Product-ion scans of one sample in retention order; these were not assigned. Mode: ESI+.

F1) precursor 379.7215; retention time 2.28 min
abundant [> 33 %]: m/z 86.097 / 110.072 / 120.081 / 127.087 / 129.102 / 197.126 / 279.134
less abundant [8–33 %]: m/z 136.077 / 169.095 / 209.092 / 226.119 / 244.131 / 280.138 / 288.205

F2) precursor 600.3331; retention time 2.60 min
abundant [> 33 %]: m/z 244.129
less abundant [8–33 %]: m/z 147.076 / 169.134 / 173.129 / 186.124 / 187.108 / 197.128 / 201.123 / 233.128 / 315.166 / 407.192
low abundance [≤ 8 %]: m/z 136.076 / 245.131 / 261.122

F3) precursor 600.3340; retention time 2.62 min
abundant [> 33 %]: m/z 173.129 / 187.108 / 201.123 / 244.129 / 315.166
less abundant [8–33 %]: m/z 147.077 / 169.133 / 186.124 / 197.129 / 214.119 / 316.168 / 386.238 / 407.191 / 414.233

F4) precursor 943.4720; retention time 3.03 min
abundant [> 33 %]: m/z 284.126 / 397.208 / 730.362 / 731.364 / 943.473
less abundant [8–33 %]: m/z 230.114 / 285.127 / 369.215 / 496.276 / 610.318 / 625.317 / 709.389 / 732.361 / 838.430

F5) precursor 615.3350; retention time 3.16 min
abundant [> 33 %]: m/z 143.119 / 217.119
less abundant [8–33 %]: m/z 86.097 / 171.114 / 218.122 / 229.119 / 284.198 / 332.145 / 399.223
low abundance [≤ 8 %]: m/z 185.093 / 199.108 / 213.087 / 284.124 / 314.134

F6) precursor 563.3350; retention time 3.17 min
abundant [> 33 %]: m/z 183.149 / 201.124 / 229.155
less abundant [8–33 %]: m/z 120.081 / 129.102 / 185.093 / 188.072 / 201.088 / 211.144 / 229.118 / 230.157 / 245.128 / 255.110 / 563.336

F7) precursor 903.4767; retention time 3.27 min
abundant [> 33 %]: m/z 201.123 / 216.098 / 345.140 / 372.150 / 473.198 / 545.255 / 656.291 / 673.314 / 769.376 / 786.396 / 787.401 / 903.476
less abundant [8–33 %]: m/z 173.128 / 527.244

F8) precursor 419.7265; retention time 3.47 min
abundant [> 33 %]: m/z 155.082 / 183.149 / 213.087 / 217.133 / 230.114 / 245.128 / 337.223
less abundant [8–33 %]: m/z 120.081 / 127.087 / 133.061 / 240.171 / 252.134 / 365.217 / 399.203

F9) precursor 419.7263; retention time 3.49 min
abundant [> 33 %]: m/z 155.082 / 183.150 / 213.087 / 217.133 / 230.114 / 245.129 / 337.223
less abundant [8–33 %]: m/z 120.081 / 127.087 / 231.120 / 240.170 / 252.134 / 365.218 / 399.203

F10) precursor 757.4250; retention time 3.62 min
abundant [> 33 %]: m/z 169.133 / 197.129 / 199.180 / 311.170 / 341.217 / 417.215
less abundant [8–33 %]: m/z 212.103 / 227.175 / 268.166 / 382.208 / 418.219 / 438.269 / 531.258 / 757.425

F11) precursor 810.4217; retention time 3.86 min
abundant [> 33 %]: m/z 120.080 / 201.124 / 203.104 / 211.143 / 231.098 / 249.122 / 378.166 / 461.202 / 479.209 / 560.268 / 578.277
less abundant [8–33 %]: m/z 183.149 / 233.149 / 810.421

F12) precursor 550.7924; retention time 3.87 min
abundant [> 33 %]: m/z 136.076 / 155.082 / 230.114 / 337.223
less abundant [8–33 %]: m/z 183.150 / 213.087 / 217.134 / 231.116 / 235.144 / 240.170 / 245.128 / 252.134 / 263.139 / 365.217

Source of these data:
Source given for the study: environmental samples
Mass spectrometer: maXis
Preparation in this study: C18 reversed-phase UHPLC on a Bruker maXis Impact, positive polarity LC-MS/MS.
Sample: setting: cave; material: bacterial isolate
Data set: Cave Bacteria Metabolic Profiling
